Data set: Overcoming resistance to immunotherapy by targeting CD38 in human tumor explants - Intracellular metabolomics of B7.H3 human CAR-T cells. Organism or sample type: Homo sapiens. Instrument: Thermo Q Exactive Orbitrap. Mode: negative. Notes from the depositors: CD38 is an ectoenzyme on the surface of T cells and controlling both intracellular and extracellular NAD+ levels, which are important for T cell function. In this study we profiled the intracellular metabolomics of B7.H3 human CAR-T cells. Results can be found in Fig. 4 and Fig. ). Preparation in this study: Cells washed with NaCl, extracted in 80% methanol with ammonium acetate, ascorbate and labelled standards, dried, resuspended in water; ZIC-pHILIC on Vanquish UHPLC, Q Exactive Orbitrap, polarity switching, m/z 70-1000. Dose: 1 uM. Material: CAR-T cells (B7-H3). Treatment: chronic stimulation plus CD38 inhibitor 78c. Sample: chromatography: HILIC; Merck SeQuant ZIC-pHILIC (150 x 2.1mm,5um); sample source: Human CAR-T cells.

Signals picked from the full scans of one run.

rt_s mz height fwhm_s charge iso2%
132 186.078 2.4e6 3 - -
132 189.078 2.3e6 3 - -
132 202.073 2.2e6 3 - -
132 173.083 2.2e6 3 - -
132 150.067 2.2e6 5 - -
132 162.067 2.1e6 5 - -
132 198.078 2.0e6 3 - -
132 225.089 1.8e6 3 - -
133 121.040 3.5e6 5 - -
136 149.035 2.6e6 7 - -
136 407.076 2.0e6 10 1 -
137 121.052 2.6e6 5 - -
140 107.061 2.3e6 10 - -
143 253.046 2.9e6 23 - -
145 135.056 1.1e8 24 1 -
145 151.051 1.9e7 23 1 -
145 106.041 1.5e7 5 - -
145 107.036 1.4e7 5 - -
145 132.056 8.6e6 3 - -
145 145.052 8.4e6 5 - -
145 172.957 6.1e6 5 - -
145 121.040 6.0e6 15 1 -
145 131.036 5.7e6 5 - -
145 121.052 5.1e6 5 - -
145 171.067 5.0e6 3 - -
145 232.924 4.6e6 3 - -
145 118.041 4.5e6 5 - -
145 148.051 4.5e6 5 - -
145 149.035 4.3e6 17 1 -
145 163.062 4.2e6 5 - -
145 157.052 4.0e6 5 - -
145 133.052 3.6e6 5 - -
145 175.062 3.5e6 7 - -
145 122.036 3.4e6 8 - -
145 134.036 3.4e6 5 1 -
145 159.067 3.3e6 5 - -
145 130.041 2.9e6 6 - -
145 147.067 2.8e6 5 - -
145 107.061 2.8e6 8 1 -
145 136.052 2.4e6 5 1 -
145 154.947 2.3e6 5 - -
145 166.054 2.3e6 248 1 -
145 189.078 2.2e6 6 - -
145 150.043 2.2e6 22 1 -
145 198.078 2.2e6 5 - -
145 120.056 2.1e6 5 - -
145 137.035 2.1e6 19 - -
145 186.078 2.1e6 5 - -
145 187.062 2.0e6 6 - -
145 162.067 2.0e6 6 - -
145 202.073 2.0e6 6 - -
145 172.062 1.9e6 7 - -
145 112.985 1.9e6 10 - -
145 150.067 1.8e6 5 - -
145 119.025 1.7e6 5 - -
145 160.051 1.7e6 6 - -
145 216.088 1.7e6 6 - -
145 105.045 1.6e6 5 - -
145 161.046 1.6e6 5 - -
145 177.078 1.6e6 6 - -
147 237.051 1.0e7 26 1 -
147 475.110 3.8e6 23 1 -
147 213.963 3.0e6 12 1 9
147 491.104 1.7e6 22 - -
149 199.006 2.1e6 14 1 5
151 116.907 1.8e6 8 - -
154 91.022 1.0e7 7 1 4
155 171.012 2.8e6 15 1 6
157 91.022 1.1e7 5 1 3
166 94.980 1.8e7 15 - -
166 129.019 1.8e6 21 - -
167 106.041 4.2e6 5 1 -
167 107.036 4.2e6 5 - -
167 109.040 2.8e6 7 1 -
167 132.056 2.6e6 5 - -
167 145.052 2.1e6 5 - -
167 148.051 1.9e6 5 - -
167 121.052 1.8e6 5 - -
167 136.051 1.8e6 5 - -
167 122.036 1.8e6 5 - -
171 144.030 2.1e6 19 1 -
173 139.007 2.1e6 14 1 5
178 100.040 3.4e6 9 1 -
179 123.056 1.8e6 25 1 -
182 227.019 3.2e6 14 1 2
184 209.056 2.0e6 36 1 -
187 121.029 8.9e6 14 1 -
192 353.048 4.8e6 15 1 5
193 198.040 1.6e6 17 1 -
194 259.045 7.7e6 14 1 2
196 111.008 1.7e7 9 1 1
196 83.014 2.3e6 10 1 -
203 94.980 1.9e7 20 - -
212 106.041 3.8e6 5 - -
212 183.066 3.8e6 12 1 -
212 107.036 3.1e6 5 - -
212 145.052 2.5e6 5 - -
212 193.061 2.1e6 27 1 -
212 132.056 2.1e6 5 - -
212 148.051 1.9e6 5 - -
